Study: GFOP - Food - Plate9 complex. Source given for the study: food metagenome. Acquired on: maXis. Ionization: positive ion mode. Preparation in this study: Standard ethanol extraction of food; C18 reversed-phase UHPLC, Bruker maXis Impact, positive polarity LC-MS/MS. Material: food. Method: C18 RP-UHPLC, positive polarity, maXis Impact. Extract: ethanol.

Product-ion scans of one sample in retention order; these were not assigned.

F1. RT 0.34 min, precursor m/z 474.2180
BEGIN PEAKS
- '86.0960': 345
- '87.1000': 20
- '127.0382': 26
- '130.0501': 46
- '132.1013': 999
- '133.0604': 179
- '133.1046': 90
- '143.0560': 211
- '144.0398': 29
- '145.0463': 21
- '175.1198': 23
- '305.1100': 46
END PEAKS

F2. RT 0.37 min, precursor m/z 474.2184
BEGIN PEAKS
- '86.0964': 314
- '132.1015': 999
- '133.0606': 31
- '133.1046': 83
- '136.0623': 32
- '143.0554': 155
- '144.0393': 41
- '145.0477': 20
- '305.1088': 24
END PEAKS

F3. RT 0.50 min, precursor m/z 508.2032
BEGIN PEAKS
- '120.0799': 988
- '121.0824': 77
- '149.0607': 54
- '166.0857': 999
- '167.0893': 106
- '289.0945': 51
END PEAKS

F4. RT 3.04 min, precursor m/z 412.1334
BEGIN PEAKS
- '114.1015': 42
- '165.0145': 519
- '166.0207': 162
- '199.9990': 35
- '203.0527': 70
- '218.0079': 31
- '236.0171': 28
- '269.0990': 58
- '298.1295': 37
- '412.1325': 999
END PEAKS

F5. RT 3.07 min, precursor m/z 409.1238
BEGIN PEAKS
- '165.0144': 999
- '166.0232': 160
- '199.9976': 203
- '218.0083': 332
- '236.0180': 210
- '269.1012': 68
- '302.0669': 73
- '320.0782': 101
- '326.0306': 76
- '344.0458': 67
END PEAKS

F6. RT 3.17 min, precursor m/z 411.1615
BEGIN PEAKS
- '143.0559': 91
- '164.0301': 645
- '165.0376': 178
- '166.0381': 17
- '199.0154': 18
- '207.0471': 18
- '217.0250': 32
- '235.0348': 25
- '241.0758': 26
- '283.0878': 16
- '367.1082': 17
- '409.1844': 735
- '411.1582': 999
END PEAKS

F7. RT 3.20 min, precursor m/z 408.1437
BEGIN PEAKS
- '95.0855': 31
- '121.0996': 26
- '131.0864': 25
- '143.0561': 414
- '144.0588': 28
- '149.0930': 58
- '163.1151': 22
- '164.0298': 999
- '165.0377': 176
- '167.1065': 37
- '181.0037': 51
- '185.0646': 26
- '191.1064': 21
- '199.0153': 123
- '200.0171': 24
- '209.1175': 50
- '217.0240': 223
- '223.0668': 37
- '235.0342': 177
- '236.0390': 22
- '237.0317': 24
- '241.0264': 29
- '241.0728': 26
- '259.0352': 27
- '283.0848': 26
- '285.0853': 36
- '299.0659': 25
- '300.0706': 37
- '301.0835': 87
- '319.0948': 25
- '323.1124': 41
- '325.0438': 21
- '341.0693': 23
- '343.0598': 44
- '361.0703': 28
- '367.0996': 52
END PEAKS

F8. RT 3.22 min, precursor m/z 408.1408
BEGIN PEAKS
- '143.0556': 322
- '164.0301': 999
- '165.0375': 235
- '181.0024': 44
- '185.0682': 37
- '199.0147': 107
- '217.0232': 170
- '235.0353': 124
- '259.0336': 32
- '285.0855': 59
- '300.0762': 36
- '301.0805': 41
- '319.0940': 21
- '341.0646': 42
- '343.0574': 22
END PEAKS

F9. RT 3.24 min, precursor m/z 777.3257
BEGIN PEAKS
- '143.0556': 999
- '144.0583': 61
- '305.1090': 27
- '389.1670': 693
- '390.1703': 121
END PEAKS

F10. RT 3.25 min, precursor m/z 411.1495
BEGIN PEAKS
- '143.0567': 55
- '164.0300': 999
- '165.0367': 220
- '411.1504': 578
END PEAKS

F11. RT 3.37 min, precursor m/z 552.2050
BEGIN PEAKS
- '127.0390': 58
- '143.0562': 465
- '144.0401': 999
- '145.0472': 84
- '164.0281': 37
- '229.1058': 109
- '230.1094': 24
- '247.1180': 45
- '306.0939': 80
- '407.1298': 24
- '549.1827': 119
- '550.1835': 36
END PEAKS

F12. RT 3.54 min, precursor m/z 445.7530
BEGIN PEAKS
- '120.0799': 115
- '123.0455': 177
- '129.1015': 99
- '143.0552': 96
- '147.0435': 142
- '165.0542': 999
- '183.1483': 88
- '186.1233': 55
- '207.0630': 92
- '221.1236': 96
- '226.1570': 165
- '299.0535': 147
- '303.0472': 117
- '311.0583': 55
- '317.1007': 760
- '329.0648': 192
- '353.0634': 72
- '395.0688': 55
- '425.2250': 60
END PEAKS

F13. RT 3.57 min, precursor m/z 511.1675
BEGIN PEAKS
- '119.0470': 21
- '129.1024': 27
- '143.0560': 999
- '144.0571': 43
- '147.0443': 57
- '173.1309': 21
- '175.0382': 257
- '176.0375': 26
- '207.0659': 480
- '208.0682': 65
- '258.1227': 50
- '305.1086': 47
END PEAKS

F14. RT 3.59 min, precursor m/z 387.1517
BEGIN PEAKS
- '85.0269': 26
- '97.0291': 28
- '127.0377': 35
- '143.0551': 366
- '144.0578': 23
- '161.0949': 21
- '180.0205': 999
- '181.0256': 61
- '182.0183': 163
- '226.0257': 184
- '227.0314': 34
- '228.0249': 28
END PEAKS

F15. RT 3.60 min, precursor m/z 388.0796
BEGIN PEAKS
- '85.0283': 31
- '109.0285': 25
- '135.0793': 43
- '143.0556': 505
- '144.0580': 36
- '180.0209': 999
- '181.0233': 103
- '182.0181': 283
- '226.0263': 210
- '228.0241': 54
END PEAKS

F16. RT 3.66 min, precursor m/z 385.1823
BEGIN PEAKS
- '137.0613': 53
- '143.0558': 425
- '218.0028': 47
- '236.0206': 41
- '241.0939': 43
- '385.1844': 999
END PEAKS

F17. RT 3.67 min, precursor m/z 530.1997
BEGIN PEAKS
- '95.0495': 26
- '97.0662': 31
- '99.0441': 35
- '105.0699': 32
- '107.0506': 34
- '109.0656': 32
- '109.1005': 126
- '114.1035': 63
- '119.0852': 37
- '125.0605': 28
- '133.1026': 72
- '137.0609': 27
- '137.0956': 565
- '138.0983': 43
- '143.0571': 256
- '143.0863': 65
- '144.0399': 615
- '145.0446': 56
- '147.0796': 220
- '161.0952': 995
- '162.1004': 137
- '163.1088': 58
- '165.0548': 28
- '165.0905': 999
- '166.0924': 107
- '171.0766': 31
- '179.1052': 194
- '189.0911': 243
- '190.0914': 64
- '197.1170': 30
- '207.1010': 285
- '208.1033': 48
- '225.1115': 39
- '306.0942': 68
- '369.1557': 111
- '387.1642': 82
END PEAKS

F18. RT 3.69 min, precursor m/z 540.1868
BEGIN PEAKS
- '114.1006': 21
- '115.1062': 20
- '251.1167': 24
- '270.0798': 37
- '288.0904': 42
- '302.1029': 112
- '303.1116': 36
- '388.1417': 579
- '389.0723': 20
- '389.1430': 78
- '454.1488': 59
- '540.1862': 999
END PEAKS

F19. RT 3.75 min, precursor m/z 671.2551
BEGIN PEAKS
- '97.0741': 57
- '114.1020': 999
- '115.1041': 113
- '143.0574': 60
- '317.0981': 76
- '355.1570': 57
- '366.1563': 52
- '567.2462': 355
- '568.2469': 152
- '622.0239': 102
- '623.0281': 266
- '671.2603': 57
END PEAKS

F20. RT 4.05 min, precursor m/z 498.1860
BEGIN PEAKS
- '95.0607': 181
- '96.0660': 29
- '143.0545': 86
- '164.0704': 188
- '191.1068': 98
- '244.1069': 49
- '258.1239': 999
- '259.1259': 206
- '302.1165': 53
- '303.0439': 31
- '322.2067': 42
- '380.1635': 48
- '453.2099': 34
- '484.2545': 56
END PEAKS

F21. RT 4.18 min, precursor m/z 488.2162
BEGIN PEAKS
- '85.0400': 37
- '127.0494': 46
- '143.0556': 999
- '144.0581': 97
- '145.0568': 57
- '155.0551': 72
- '157.0772': 294
- '159.0921': 96
- '181.0769': 50
- '185.0447': 40
- '185.0710': 182
- '186.0719': 40
- '213.0680': 71
- '224.0804': 47
- '225.0659': 645
- '226.0684': 93
- '242.0929': 444
- '243.0964': 86
- '251.0881': 39
- '253.1078': 152
- '254.1180': 33
- '279.0891': 47
- '293.1165': 53
- '297.0963': 49
- '313.1300': 55
- '321.0985': 43
- '339.1051': 86
- '340.0920': 183
- '341.0923': 98
- '355.1814': 46
- '357.1193': 161
- '358.1222': 37
- '488.2190': 98
END PEAKS

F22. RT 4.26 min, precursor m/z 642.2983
BEGIN PEAKS
- '137.0588': 22
- '143.0563': 999
- '144.0594': 50
- '179.1078': 25
- '189.0913': 45
- '207.1017': 33
- '271.0598': 65
- '274.1814': 42
- '292.1908': 203
- '293.1912': 46
- '310.1969': 64
- '320.1832': 32
- '338.1942': 23
- '482.2379': 33
- '642.2988': 147
END PEAKS

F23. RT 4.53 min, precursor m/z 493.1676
BEGIN PEAKS
- '169.0505': 67
- '267.0920': 50
- '329.0826': 113
- '349.1302': 157
- '431.1690': 296
- '432.1733': 119
- '433.1541': 93
- '493.1671': 999
END PEAKS

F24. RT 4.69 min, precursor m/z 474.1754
BEGIN PEAKS
- '98.9757': 35
- '107.0903': 46
- '121.1022': 34
- '133.0999': 34
- '143.0004': 41
- '145.1003': 63
- '157.1019': 34
- '158.9976': 53
- '159.1181': 43
- '189.0095': 33
- '189.1645': 79
- '201.1697': 41
- '219.0168': 315
- '234.0441': 42
- '237.0279': 424
- '243.0434': 54
- '255.0372': 84
- '255.2154': 39
- '261.0294': 285
- '279.0377': 999
- '280.0432': 101
- '281.0389': 45
- '297.0445': 67
- '321.0478': 160
- '335.0659': 64
- '389.0432': 96
END PEAKS

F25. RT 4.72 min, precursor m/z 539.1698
BEGIN PEAKS
- '91.0533': 49
- '119.0505': 40
- '137.0594': 999
- '138.0612': 124
- '164.0692': 51
- '165.0549': 114
- '208.0424': 62
- '236.0371': 71
- '250.0552': 53
- '268.0628': 94
- '282.0786': 240
- '283.0823': 59
- '286.1087': 20
- '287.0919': 23
- '296.0605': 57
- '299.0689': 25
- '310.0743': 82
- '311.0700': 109
- '325.0846': 171
- '326.0877': 39
- '353.0812': 75
- '371.0919': 24
- '404.1160': 20
- '432.1036': 30
- '433.1169': 22
- '447.1223': 89
- '448.1254': 21
- '521.1589': 27
END PEAKS

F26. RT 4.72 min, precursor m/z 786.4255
BEGIN PEAKS
- '84.0824': 110
- '97.0255': 53
- '107.0862': 55
- '109.0997': 34
- '119.0835': 41
- '121.0984': 82
- '144.1008': 160
- '145.1020': 31
- '149.1299': 53
- '161.1301': 41
- '184.0764': 77
- '189.1631': 41
- '279.0381': 31
- '306.1529': 85
- '403.1367': 136
- '404.1409': 47
- '433.1529': 32
- '450.1965': 272
- '466.1920': 151
- '467.1892': 47
- '468.2066': 940
- '469.2088': 165
- '470.2123': 55
- '768.4200': 44
- '786.4288': 999
END PEAKS

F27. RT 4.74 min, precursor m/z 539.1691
BEGIN PEAKS
- '91.0536': 41
- '119.0484': 44
- '137.0591': 999
- '138.0614': 108
- '150.0543': 20
- '164.0696': 68
- '165.0547': 103
- '208.0425': 52
- '236.0368': 60
- '250.0533': 47
- '268.0645': 101
- '282.0793': 219
- '283.0822': 46
- '287.0930': 24
- '296.0595': 46
- '299.0687': 21
- '310.0737': 52
- '311.0708': 68
- '325.0855': 130
- '326.0878': 24
- '353.0803': 63
- '432.1135': 25
- '447.1240': 71
END PEAKS

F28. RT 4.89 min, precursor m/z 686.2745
BEGIN PEAKS
- '145.0505': 47
- '177.1102': 31
- '279.0381': 52
- '315.0618': 73
- '321.0446': 33
- '363.0894': 551
- '364.0937': 64
- '365.1049': 999
- '366.1117': 118
- '371.0302': 84
- '389.0409': 118
- '431.0484': 51
- '441.0923': 33
- '472.2128': 38
- '622.0218': 66
- '683.3229': 643
- '684.3266': 290
- '686.2761': 32
END PEAKS

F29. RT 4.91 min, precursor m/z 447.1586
BEGIN PEAKS
- '106.0648': 191
- '121.0642': 582
- '122.0660': 75
- '164.0643': 108
- '166.0851': 153
- '224.0775': 87
- '225.0768': 66
- '264.1226': 50
- '267.0800': 335
- '268.0817': 142
- '269.0926': 87
- '327.1015': 228
- '344.1260': 170
- '401.1484': 88
- '447.1592': 999
END PEAKS

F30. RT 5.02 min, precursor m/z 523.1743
BEGIN PEAKS
- '91.0532': 24
- '93.0696': 22
- '103.0549': 29
- '121.0645': 999
- '122.0676': 134
- '138.0518': 35
- '150.0540': 48
- '155.0706': 29
- '164.0718': 77
- '165.0535': 126
- '208.0411': 55
- '236.0365': 43
- '250.0501': 41
- '268.0637': 73
- '282.0788': 257
- '283.0362': 26
- '283.0837': 60
- '296.0570': 33
- '299.0701': 22
- '310.0715': 39
- '311.0714': 70
- '325.0864': 117
- '326.0864': 51
- '330.1032': 24
- '344.1136': 24
- '353.0810': 56
- '416.1175': 36
- '431.1237': 65
- '432.1270': 21
- '450.1594': 56
END PEAKS

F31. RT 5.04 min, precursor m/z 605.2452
BEGIN PEAKS
- '85.0284': 56
- '107.0845': 31
- '109.1015': 22
- '121.1015': 31
- '129.0540': 78
- '135.1153': 21
- '147.0625': 36
- '149.1327': 31
- '161.1321': 23
- '201.0084': 34
- '203.1795': 27
- '215.1776': 21
- '219.0181': 92
- '237.0266': 156
- '255.0404': 41
- '261.0280': 212
- '262.0324': 30
- '271.2438': 54
- '279.0384': 999
- '280.0419': 96
- '281.0412': 24
- '283.0313': 26
- '297.0496': 39
- '307.0319': 31
- '321.0487': 243
- '322.0545': 26
- '335.0645': 99
- '347.0295': 50
- '363.0609': 23
- '381.0727': 24
- '389.0389': 168
- '390.0471': 35
- '407.0470': 52
- '467.0730': 92
- '489.2530': 98
- '490.2604': 36
END PEAKS

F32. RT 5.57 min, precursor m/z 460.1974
BEGIN PEAKS
- '137.0599': 41
- '150.0525': 23
- '164.0709': 224
- '165.0739': 26
- '250.1070': 99
- '264.1228': 999
- '265.1231': 136
- '386.1598': 93
- '387.1720': 30
END PEAKS

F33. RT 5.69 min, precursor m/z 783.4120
BEGIN PEAKS
- '109.1021': 10
- '129.0539': 10
- '135.1156': 13
- '163.1470': 9
- '184.0736': 25
- '215.1778': 8
- '315.1110': 16
- '335.0643': 12
- '493.1559': 16
- '507.2603': 15
- '508.2721': 9
- '637.3495': 18
- '653.3292': 17
- '780.4041': 8
- '780.9188': 11
- '781.3897': 12
- '783.4139': 999
END PEAKS

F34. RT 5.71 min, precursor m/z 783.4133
BEGIN PEAKS
- '184.0731': 90
- '783.4130': 999
END PEAKS

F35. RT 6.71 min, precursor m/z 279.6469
BEGIN PEAKS
- '86.0961': 205
- '104.1055': 205
- '112.9919': 126
- '124.9989': 841
- '131.0041': 100
- '131.0495': 202
- '136.9339': 144
- '139.0329': 116
- '146.9955': 114
- '149.0125': 136
- '154.9417': 141
- '172.9528': 184
- '180.9554': 79
- '181.0262': 225
- '184.0728': 999
- '185.0765': 74
- '189.0549': 304
- '190.9614': 95
- '198.9696': 260
- '216.9772': 215
- '240.0977': 288
END PEAKS

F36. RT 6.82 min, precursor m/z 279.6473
BEGIN PEAKS
- '86.0972': 58
- '95.0847': 38
- '104.1067': 353
- '105.1076': 43
- '112.9907': 131
- '118.9191': 82
- '124.9987': 254
- '131.0022': 157
- '131.0490': 54
- '136.9317': 62
- '139.0295': 115
- '149.0125': 176
- '154.9415': 166
- '158.0403': 35
- '162.9441': 98
- '163.0122': 39
- '166.0619': 41
- '167.0228': 62
- '172.9528': 218
- '180.9581': 115
- '184.0725': 999
- '185.0773': 56
- '189.0541': 132
- '190.9619': 144
- '192.9574': 47
- '198.9682': 175
- '210.9673': 107
- '216.9787': 203
- '217.9892': 31
- '226.0144': 31
- '228.9777': 87
- '234.9870': 32
- '236.9845': 28
- '240.0986': 48
- '244.0258': 30
- '258.0409': 34
END PEAKS

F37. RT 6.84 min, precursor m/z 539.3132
BEGIN PEAKS
- '86.0972': 34
- '104.1057': 430
- '105.1106': 41
- '146.9816': 205
- '184.0738': 121
- '280.1483': 29
- '337.2084': 106
- '337.2700': 267
- '338.2758': 45
- '355.2122': 27
- '439.2173': 27
- '473.2008': 62
- '483.2500': 999
- '484.2526': 177
- '502.3225': 91
- '503.3391': 52
- '509.7847': 38
- '539.3110': 63
END PEAKS

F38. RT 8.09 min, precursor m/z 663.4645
BEGIN PEAKS
- '184.0749': 129
- '622.0275': 143
- '663.4658': 999
END PEAKS

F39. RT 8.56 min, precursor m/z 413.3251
BEGIN PEAKS
- '163.0151': 35
- '184.0761': 23
- '216.9818': 21
- '339.2220': 136
- '340.2251': 40
- '341.2406': 43
- '357.2340': 78
- '359.2521': 28
- '413.3252': 999
END PEAKS

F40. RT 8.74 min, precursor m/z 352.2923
BEGIN PEAKS
- '82.0647': 24
- '86.0944': 34
- '124.9996': 169
- '184.0726': 999
- '185.0775': 58
- '256.2638': 27
- '264.2691': 649
- '265.2717': 127
END PEAKS
